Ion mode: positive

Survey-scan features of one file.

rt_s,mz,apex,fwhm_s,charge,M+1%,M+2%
4,218.977,3.3e3,2,-,-,-
5,239.966,3.6e3,3,-,-,-
5,230.889,3.4e3,8,-,-,-
6,232.927,5.3e3,1,-,-,-
7,185.115,6.9e3,14,-,-,-
7,239.969,3.9e3,6,-,-,-
8,216.089,3.2e3,6,-,-,-
8,199.187,3.6e3,9,-,-,-
9,273.955,1.3e4,8,-,-,-
9,145.005,3.6e3,3,-,-,-
9,307.908,3.4e3,12,-,-,-
10,146.976,3.5e3,7,-,-,-
11,241.979,3.4e3,8,-,-,-
11,218.977,4.5e3,12,-,-,-
11,255.010,3.7e3,6,-,-,-
11,129.979,3.5e3,3,-,-,-
11,145.002,3.4e3,3,-,-,-
13,272.936,5.4e3,13,-,-,-
13,202.014,3.7e3,7,-,-,-
14,126.989,3.9e3,8,-,-,-
14,232.930,5.5e3,10,-,-,-
16,230.889,3.5e3,6,-,-,-
16,199.191,3.1e3,2,-,-,-
16,231.910,5.0e3,2,-,-,-
16,145.003,3.7e3,3,-,-,-
16,129.979,3.6e3,4,-,-,-
16,272.933,4.9e3,2,-,-,-
16,255.010,3.4e3,2,-,-,-
16,295.120,9.9e3,2,1,12,63
17,265.146,1.3e4,1,-,-,-
17,220.026,5.7e3,8,-,-,-
17,271.920,3.4e3,3,-,-,-
17,208.087,4.1e3,2,-,-,-
17,305.149,6.0e3,2,-,-,-
18,257.979,2.2e4,2,-,-,-
18,273.955,1.3e4,5,-,-,-
18,145.008,7.7e3,2,-,-,-
18,168.025,7.6e3,2,-,-,-
18,186.036,5.3e3,2,-,-,-
18,202.629,3.8e3,1,-,-,-
18,198.940,2.0e4,2,1,19,-
18,262.010,1.8e4,1,-,-,-
18,146.029,1.8e4,2,-,-,-
18,255.942,1.7e4,1,-,-,-
18,245.234,1.4e4,2,1,14,-
18,182.963,1.4e4,2,-,-,-
18,323.094,1.1e4,2,1,31,-
18,126.998,1.0e4,1,-,-,-
18,200.975,1.0e4,1,-,-,-
18,300.079,9.2e3,2,-,-,-
18,168.566,8.3e3,2,-,-,-
18,341.107,8.0e3,2,-,-,-
18,159.560,7.0e3,2,-,-,-
18,73.532,6.4e3,2,-,-,-
18,152.036,6.1e3,2,-,-,-
18,195.994,5.9e3,1,-,-,-
18,239.035,5.4e3,2,-,-,-
18,83.014,5.0e3,2,-,-,-
19,126.102,1.6e4,3,1,8,-
19,95.059,1.4e4,2,-,-,-
19,216.950,7.9e3,2,-,-,-
19,276.157,5.7e3,2,-,-,-
19,153.034,4.9e3,2,-,-,-
19,82.538,3.2e3,2,-,-,-
19,299.042,1.2e4,1,-,-,-
19,126.100,1.1e4,2,1,11,-
19,262.143,7.3e3,1,-,-,-
19,188.176,5.4e3,2,-,-,-
20,322.869,1.7e4,1,-,-,-
20,459.105,1.7e4,1,-,-,-
20,376.975,1.4e4,1,-,-,-
20,556.945,1.3e4,1,-,-,-
20,472.824,1.1e4,1,-,-,-
20,361.002,1.1e4,1,-,-,-
20,338.846,6.9e3,2,-,-,-
20,540.812,6.5e3,1,-,-,-
20,200.040,4.8e3,1,-,-,-
20,178.058,4.2e3,2,-,-,-
20,646.932,4.1e3,2,-,-,-
20,106.950,3.6e3,1,-,-,-
20,306.988,2.1e4,1,-,-,-
20,428.826,2.1e4,1,-,-,-
20,124.922,2.0e4,1,-,-,-
20,646.767,1.8e4,1,-,-,-
20,528.762,1.8e4,1,-,-,-
20,444.800,1.7e4,1,-,-,-
20,594.754,1.6e4,1,-,-,-
20,387.008,1.5e4,2,-,-,-
20,462.867,1.1e4,1,-,-,-
20,319.020,9.1e3,1,-,-,-
20,392.950,6.0e3,1,-,-,-
20,511.800,4.9e3,1,-,-,-
20,538.964,4.8e3,1,-,-,-
20,179.092,4.4e3,2,-,-,-
20,371.033,4.1e3,1,-,-,-
20,402.984,2.0e4,1,-,-,-
20,196.049,9.5e3,1,-,-,-
20,197.101,5.8e3,1,-,-,-
20,284.137,3.1e3,2,-,-,-
21,180.904,6.3e3,1,-,-,-
21,366.904,2.0e4,1,-,-,-
21,459.042,1.2e4,1,-,-,-
21,380.910,1.0e4,1,-,-,-
21,321.894,8.8e3,1,-,-,-
21,157.108,7.1e3,2,-,-,-
21,484.870,6.7e3,2,-,-,-
21,468.894,6.2e3,1,-,-,-
21,365.910,4.6e3,1,-,-,-
21,357.965,3.2e3,2,-,-,-
21,185.959,2.1e4,2,-,-,-
21,137.071,1.7e4,2,-,-,-
21,189.135,1.4e4,1,-,-,-
21,304.164,1.3e4,4,-,-,-
21,658.911,1.1e4,1,-,-,-
21,238.046,1.1e4,1,-,-,-
21,350.931,1.1e4,2,-,-,-
21,374.100,9.5e3,1,-,-,-
21,169.985,9.4e3,2,-,-,-
21,479.961,9.0e3,1,-,-,-
21,674.883,8.3e3,1,-,-,-
21,250.096,8.1e3,2,-,-,-
21,497.930,5.7e3,1,-,-,-
21,337.176,5.4e3,1,-,-,-
21,547.976,5.1e3,1,-,-,-
21,333.184,5.0e3,1,-,-,-
21,679.004,4.5e3,1,-,-,-
21,272.065,4.0e3,2,-,-,-
21,195.003,3.9e3,2,-,-,-
21,334.955,3.4e3,1,-,-,-
22,539.031,1.6e4,1,-,-,-
22,430.010,1.1e4,1,-,-,-
22,451.966,9.5e3,1,-,-,-
22,326.031,7.8e3,2,-,-,-
22,86.096,6.0e3,2,-,-,-
22,391.197,5.9e3,1,-,-,-
22,398.035,5.7e3,2,-,-,-
22,331.072,5.6e3,2,-,-,-
22,489.919,4.4e3,1,-,-,-
22,347.040,4.3e3,2,-,-,-
22,510.015,3.8e3,1,-,-,-
22,511.102,1.7e4,2,1,17,-
22,298.995,1.5e4,1,-,-,-
22,283.020,1.0e4,2,-,-,-
22,102.054,9.0e3,2,-,-,-
22,335.076,5.6e3,2,-,-,-
22,204.996,4.1e3,1,-,-,-
22,103.038,4.0e3,2,-,-,-
22,336.951,3.9e3,3,-,-,-
22,320.976,3.9e3,3,-,-,-
22,892.301,3.6e3,1,-,-,-
22,402.967,3.0e3,2,-,-,-
22,344.088,1.7e4,3,-,-,-
22,114.065,1.0e4,2,-,-,-
22,219.047,8.1e3,1,-,-,-
22,285.013,7.6e3,1,-,-,-
22,908.273,5.9e3,2,-,-,-
22,340.022,5.8e3,2,-,-,-
22,269.042,5.1e3,2,-,-,-
22,433.207,4.2e3,2,-,-,-
22,80.972,4.1e3,2,-,-,-
22,357.081,3.5e3,2,-,-,-
22,549.058,3.3e3,2,-,-,-
22,306.996,3.2e3,2,-,-,-
22,235.093,1.8e4,2,-,-,-
22,262.103,1.8e4,2,-,-,-
22,300.062,1.5e4,3,-,-,-
22,261.104,1.4e4,1,-,-,-
22,746.222,1.2e4,2,1,24,-
22,129.065,1.1e4,2,-,-,-
22,503.008,1.1e4,2,-,-,-
22,310.115,8.5e3,2,-,-,-
22,730.247,7.1e3,2,-,-,-
22,414.975,5.2e3,4,-,-,-
22,322.037,5.1e3,2,-,-,-
22,257.076,4.9e3,3,-,-,-
22,590.069,4.6e3,2,-,-,-
22,381.965,3.7e3,2,-,-,-
22,359.926,3.7e3,2,-,-,-
23,90.054,2.0e4,2,-,-,-
23,274.093,1.5e4,3,1,14,-
23,487.035,1.5e4,1,-,-,-
23,465.277,1.5e4,1,-,-,-
23,332.098,1.3e4,2,-,-,-
23,543.141,1.2e4,2,1,20,-
23,584.163,1.1e4,3,1,22,-
23,352.066,1.0e4,2,-,-,-
23,244.082,1.0e4,1,-,-,-
23,451.078,8.5e3,1,-,-,-
23,273.051,7.0e3,1,-,-,-
23,217.080,6.7e3,3,-,-,-
23,568.189,6.5e3,2,-,-,-
23,138.054,6.3e3,3,-,-,-
23,590.061,6.1e3,3,-,-,-
23,628.030,6.0e3,1,-,-,-
23,158.127,5.7e3,2,-,-,-
23,422.111,4.7e3,2,-,-,-
23,668.029,3.9e3,5,-,-,-
23,419.195,3.5e3,3,-,-,-
23,684.009,3.4e3,3,-,-,-
23,524.997,3.3e3,2,-,-,-
